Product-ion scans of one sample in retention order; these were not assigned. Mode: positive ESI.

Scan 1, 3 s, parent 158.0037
big peaks (40-100%) | 79.0208
mid-size peaks (10-40%) | 63.9972; 61.0124
small peaks (0-10%) | 126.9713

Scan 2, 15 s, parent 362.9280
big peaks (40-100%) | 254.0424; 232.0604; 210.0787; 90.9762
mid-size peaks (10-40%) | 256.0385; 158.9642; 156.0428
small peaks (0-10%) | 330.1428; 320.1567; 289.2166; 226.9526; 193.0821; 174.0519; 162.0477; 151.0862; 144.9935; 98.9175

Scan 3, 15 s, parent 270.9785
big peaks (40-100%) | 232.0612
mid-size peaks (10-40%) | 210.0795; 144.9929

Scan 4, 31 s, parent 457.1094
big peaks (40-100%) | 248.0353
mid-size peaks (10-40%) | 250.0337; 232.0617
small peaks (0-10%) | 268.0330; 210.0802

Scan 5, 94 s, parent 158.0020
big peaks (40-100%) | 79.0207
mid-size peaks (10-40%) | 63.9980; 61.0103
small peaks (0-10%) | 136.9911; 97.9682

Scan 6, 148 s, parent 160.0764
big peaks (40-100%) | 160.0759
mid-size peaks (10-40%) | 142.0650; 118.0641
small peaks (0-10%) | 92.0471; 89.0362

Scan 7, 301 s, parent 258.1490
big peaks (40-100%) | 258.1482; 198.0915; 184.0760
mid-size peaks (10-40%) | 212.1072; 183.0674; 172.0752; 158.0605
small peaks (0-10%) | 240.1396; 226.1216; 213.1120; 188.0702; 175.0620; 174.0554; 162.0553; 156.0825; 146.0606; 144.0445; 132.0441; 130.0656

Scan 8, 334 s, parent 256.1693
big peaks (40-100%) | 256.1700; 172.0766; 159.0678
mid-size peaks (10-40%) | 198.0932; 184.0757; 175.0599; 173.0824
small peaks (0-10%) | 210.0783; 147.0775

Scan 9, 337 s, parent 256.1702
big peaks (40-100%) | 256.1688; 184.0767; 172.0742; 159.0676
mid-size peaks (10-40%) | 243.0593; 198.0921; 185.0824; 175.0629; 168.0804
small peaks (0-10%) | 200.1016; 186.0919; 146.0607

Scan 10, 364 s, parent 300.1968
big peaks (40-100%) | 300.1938
mid-size peaks (10-40%) | 216.1034; 198.0894; 184.0746; 175.0614; 173.0817; 162.0535; 159.0669
small peaks (0-10%) | 252.2683; 183.0660; 164.9265; 144.0431

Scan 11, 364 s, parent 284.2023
big peaks (40-100%) | 284.2010; 159.0681
mid-size peaks (10-40%) | 226.1257; 198.0909; 186.0539; 184.0748; 175.0635; 172.0756; 146.0612
small peaks (0-10%) | 240.1419; 212.1058; 188.0706; 132.0412; 130.0664; 128.0557; 109.0624; 90.9776

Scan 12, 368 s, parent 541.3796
big peaks (40-100%) | 272.2006; 270.1849
mid-size peaks (10-40%) | 273.2042; 271.1884

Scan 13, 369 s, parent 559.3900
big peaks (40-100%) | 288.1952; 272.2010; 270.1852
mid-size peaks (10-40%) | 292.1671
small peaks (0-10%) | 294.1834; 135.0028

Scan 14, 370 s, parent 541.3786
big peaks (40-100%) | 272.2002; 270.1848
mid-size peaks (10-40%) | 273.2031; 271.1885

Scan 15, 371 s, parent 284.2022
big peaks (40-100%) | 284.2008; 159.0680
mid-size peaks (10-40%) | 198.0920; 184.0767; 172.0755
small peaks (0-10%) | 226.1197; 212.1097; 200.1042; 186.0895; 175.0636; 144.0466; 128.0468

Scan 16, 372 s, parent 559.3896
big peaks (40-100%) | 292.1667; 288.1952; 272.2008; 270.1852
mid-size peaks (10-40%) | 294.1812; 135.0027
small peaks (0-10%) | 226.9526

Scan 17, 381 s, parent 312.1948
big peaks (40-100%) | 184.0755
mid-size peaks (10-40%) | 312.1971; 196.0755; 186.0869; 185.0813; 172.0771; 159.0692
small peaks (0-10%) | 272.2012; 238.1249; 210.0915; 183.0712; 144.0469; 132.0438; 81.0688

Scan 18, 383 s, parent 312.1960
big peaks (40-100%) | 184.0750; 159.0681
mid-size peaks (10-40%) | 312.1945; 210.0884; 198.0913; 196.0775; 175.0609; 172.0745; 158.0607; 144.0430
small peaks (0-10%) | 224.1090; 216.1019; 212.1056; 200.1103; 188.0716; 162.0580; 132.0437; 81.0722

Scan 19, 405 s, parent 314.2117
big peaks (40-100%) | 314.2106
mid-size peaks (10-40%) | 198.0908; 184.0748; 172.0763; 159.0684
small peaks (0-10%) | 296.1963; 268.1705; 226.1229; 216.1066; 212.1074; 202.0848; 199.0960; 196.0750; 190.0996; 188.0699; 186.0532; 174.0552; 168.0812; 162.0556; 146.0598; 144.0431; 132.0442

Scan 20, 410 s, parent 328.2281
big peaks (40-100%) | 328.2275
mid-size peaks (10-40%) | 310.2157; 230.1187; 198.0855; 188.0703; 175.0621; 172.0768; 159.0687
small peaks (0-10%) | 326.3812; 259.1514; 244.1287; 228.1002; 212.1009; 132.0486; 81.0690

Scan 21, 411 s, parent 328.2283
big peaks (40-100%) | 328.2277; 159.0679
mid-size peaks (10-40%) | 198.0925; 186.2224; 184.0759; 175.0645; 172.0769
small peaks (0-10%) | 269.1710; 256.2704; 247.1220; 224.1045; 202.0880; 144.0462; 135.0003; 111.1142

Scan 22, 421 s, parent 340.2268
big peaks (40-100%) | 340.2281
mid-size peaks (10-40%) | 198.0902; 196.0754; 186.0552; 184.0764; 172.0762; 159.0694; 144.0443
small peaks (0-10%) | 266.1554; 252.1403; 238.1265; 209.0842; 188.0691; 116.0738

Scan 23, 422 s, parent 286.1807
big peaks (40-100%) | 286.1799; 186.0545
mid-size peaks (10-40%) | 284.3294; 188.0705; 175.0633; 146.0611
small peaks (0-10%) | 202.0884; 160.0777; 100.0767

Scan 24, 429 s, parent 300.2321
big peaks (40-100%) | 300.2320
mid-size peaks (10-40%) | 159.0678
small peaks (0-10%) | 270.1888; 214.1284; 186.0936; 184.0765; 173.0824; 172.0747; 129.0712

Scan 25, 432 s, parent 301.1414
big peaks (40-100%) | 172.0746; 159.0682
mid-size peaks (10-40%) | 200.1084; 184.0779

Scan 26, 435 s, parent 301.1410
big peaks (40-100%) | 172.0783; 159.0669
mid-size peaks (10-40%) | 299.2202; 186.0566; 176.0662

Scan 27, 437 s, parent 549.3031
big peaks (40-100%) | 379.1689
mid-size peaks (10-40%) | 549.3030; 233.1117; 104.9914
small peaks (0-10%) | 215.1004

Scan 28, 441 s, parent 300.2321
big peaks (40-100%) | 300.2319
mid-size peaks (10-40%) | 173.0812
small peaks (0-10%) | 214.1261; 213.8820; 107.0576

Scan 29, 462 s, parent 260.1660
big peaks (40-100%) | 260.1646; 175.0627
small peaks (0-10%) | 188.0719; 147.0661; 78.0471

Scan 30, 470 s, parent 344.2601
big peaks (40-100%) | 344.2599
mid-size peaks (10-40%) | 240.2366; 159.0682; 135.0046
small peaks (0-10%) | 326.2429; 173.0799; 162.0506; 80.9458

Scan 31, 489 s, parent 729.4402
big peaks (40-100%) | 729.4385
mid-size peaks (10-40%) | 531.2756; 437.3227; 315.1062
small peaks (0-10%) | 584.3858; 333.0967; 267.1941; 239.1631; 189.0160; 173.1194; 127.0708

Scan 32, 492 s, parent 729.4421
big peaks (40-100%) | 729.4419
mid-size peaks (10-40%) | 531.2790; 437.3265; 391.1841; 315.1065
small peaks (0-10%) | 653.8808; 583.3721; 514.8069; 188.9733; 177.0499; 135.0030; 106.9653

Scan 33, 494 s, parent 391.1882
big peaks (40-100%) | 391.1899
mid-size peaks (10-40%) | 150.9806
small peaks (0-10%) | 389.2492

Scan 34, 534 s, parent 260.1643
big peaks (40-100%) | 260.1642
mid-size peaks (10-40%) | 188.0711; 175.0634
small peaks (0-10%) | 159.0681; 135.0028

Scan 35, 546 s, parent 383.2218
big peaks (40-100%) | 324.3208; 301.1492; 233.1175; 199.1007; 172.0740; 159.0753; 153.0558; 123.0423
mid-size peaks (10-40%) | 85.1036

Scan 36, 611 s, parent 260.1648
big peaks (40-100%) | 260.1632
mid-size peaks (10-40%) | 175.0614
small peaks (0-10%) | 188.0699; 147.0654; 120.1015

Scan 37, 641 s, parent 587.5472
big peaks (40-100%) | 587.5500
mid-size peaks (10-40%) | 521.3835
small peaks (0-10%) | 585.5272; 585.3687; 580.1586; 565.0077; 555.3776; 519.2651; 377.3184; 357.1569; 355.2802; 327.2527; 314.1701; 275.1240; 245.9809; 225.0813; 197.0786; 135.0032; 59.0587

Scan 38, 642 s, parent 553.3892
big peaks (40-100%) | 553.3900; 551.6323; 313.1810
small peaks (0-10%) | 550.6299; 315.1813; 263.1982

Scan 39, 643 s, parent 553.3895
big peaks (40-100%) | 551.6308; 313.1803
mid-size peaks (10-40%) | 553.3893; 550.6281; 314.1841
small peaks (0-10%) | 263.2001

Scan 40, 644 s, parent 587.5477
big peaks (40-100%) | 587.5487
mid-size peaks (10-40%) | 521.3806
small peaks (0-10%) | 585.7099; 585.4786; 568.4424; 554.4100; 544.2819; 525.6284; 377.2643; 355.2886; 327.2544; 321.1752; 313.1403; 253.1495; 215.0420; 200.9527; 161.0316; 147.0034; 135.0044; 123.0377; 90.9758

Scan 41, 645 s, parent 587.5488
big peaks (40-100%) | 587.5444
mid-size peaks (10-40%) | 521.3790
small peaks (0-10%) | 585.4691; 554.3738; 377.2633; 355.2835; 226.9473; 200.9521; 178.0085; 137.0580; 135.0022; 90.9758

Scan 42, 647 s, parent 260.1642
big peaks (40-100%) | 260.1619
mid-size peaks (10-40%) | 175.0606
small peaks (0-10%) | 159.0739; 147.0679; 120.1029

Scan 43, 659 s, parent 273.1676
big peaks (40-100%) | 273.1655
mid-size peaks (10-40%) | 230.1406
small peaks (0-10%) | 215.1398; 212.2375; 172.0743; 144.0246; 125.0829; 120.0447; 107.0595; 88.0762

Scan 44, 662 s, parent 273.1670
big peaks (40-100%) | 273.1666
mid-size peaks (10-40%) | 159.0685
small peaks (0-10%) | 230.1406; 188.1091; 149.0676; 110.0720

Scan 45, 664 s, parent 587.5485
big peaks (40-100%) | 587.5428
small peaks (0-10%) | 585.4875; 554.3719; 519.2587; 511.4369; 316.9305; 281.2872; 274.2014; 257.8339; 250.1815; 244.9778; 237.1112; 200.9529; 135.0025; 103.0095

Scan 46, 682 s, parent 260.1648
big peaks (40-100%) | 260.1656; 175.0634
small peaks (0-10%) | 188.0703; 157.0917; 137.0710

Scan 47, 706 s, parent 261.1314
big peaks (40-100%) | 175.0625
mid-size peaks (10-40%) | 189.0810; 162.0544
small peaks (0-10%) | 147.0696

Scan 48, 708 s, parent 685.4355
big peaks (40-100%) | 685.4284
small peaks (0-10%) | 683.5306; 683.4241; 675.6196; 671.4361; 663.7449; 650.3832; 608.8604; 597.3359; 587.2899; 537.3866; 469.1774; 434.1410; 310.9232; 226.9528; 221.0790; 216.9000; 197.0825; 190.9276; 184.1289; 135.0011

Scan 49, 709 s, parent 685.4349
big peaks (40-100%) | 685.4303
small peaks (0-10%) | 683.5388; 683.4325; 682.9050; 650.8915; 633.8022; 626.4206; 549.3134; 537.3876; 460.2193; 327.0710; 218.9151; 200.9515; 189.1119; 175.0308; 135.0017

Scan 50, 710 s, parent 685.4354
big peaks (40-100%) | 685.4312
small peaks (0-10%) | 683.5370

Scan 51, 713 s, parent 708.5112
big peaks (40-100%) | 664.4526; 663.4484; 607.3866; 551.3238; 495.2631
small peaks (0-10%) | 609.3934; 497.2695; 439.2016

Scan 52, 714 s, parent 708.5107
big peaks (40-100%) | 664.4528; 663.4495; 607.3871; 551.3256; 495.2637
mid-size peaks (10-40%) | 608.3911; 552.3304; 496.2683; 439.2009

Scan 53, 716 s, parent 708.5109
big peaks (40-100%) | 664.4554; 663.4503; 608.3913; 607.3882; 551.3263; 495.2640
mid-size peaks (10-40%) | 552.3304
small peaks (0-10%) | 708.5150; 609.3969; 439.2053

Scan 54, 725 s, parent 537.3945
big peaks (40-100%) | 537.3901
mid-size peaks (10-40%) | 200.9502
small peaks (0-10%) | 488.3575; 471.3447; 406.1879; 369.2069; 336.9255; 256.2625; 244.9716; 226.9488; 178.1542; 159.0428; 158.9616; 135.0018; 64.9771

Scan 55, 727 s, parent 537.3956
big peaks (40-100%) | 537.3928
mid-size peaks (10-40%) | 200.9525
small peaks (0-10%) | 535.4645; 497.2798; 471.2377; 463.3375; 401.1169; 369.2120; 282.2794; 256.2661; 226.9512; 152.0329; 121.0614

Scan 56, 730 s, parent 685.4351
big peaks (40-100%) | 685.4355
small peaks (0-10%) | 683.4376; 674.8216; 662.1046; 619.5200; 605.7252; 594.3989; 472.9006; 432.2162; 421.9098; 358.1966; 341.1268; 319.1475; 278.9465; 270.9773; 226.9545; 200.9534; 158.9620; 135.0067

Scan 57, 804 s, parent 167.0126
big peaks (40-100%) | 84.9595
mid-size peaks (10-40%) | 124.0869; 106.0026
small peaks (0-10%) | 94.9778

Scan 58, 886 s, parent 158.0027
big peaks (40-100%) | 79.0208
mid-size peaks (10-40%) | 72.9855; 63.9969
small peaks (0-10%) | 90.4832

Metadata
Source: Pseudomonas aeruginosa
Acquired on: impact HD
Time: 48 h
Strain: PAO1
Medium: dialyzed mucin SCFM2 artificial sputum medium
Material: culture in artificial sputum medium
Title: Pseudomonas aeruginosa Strains in dBSM SCFM2
Keywords: strains
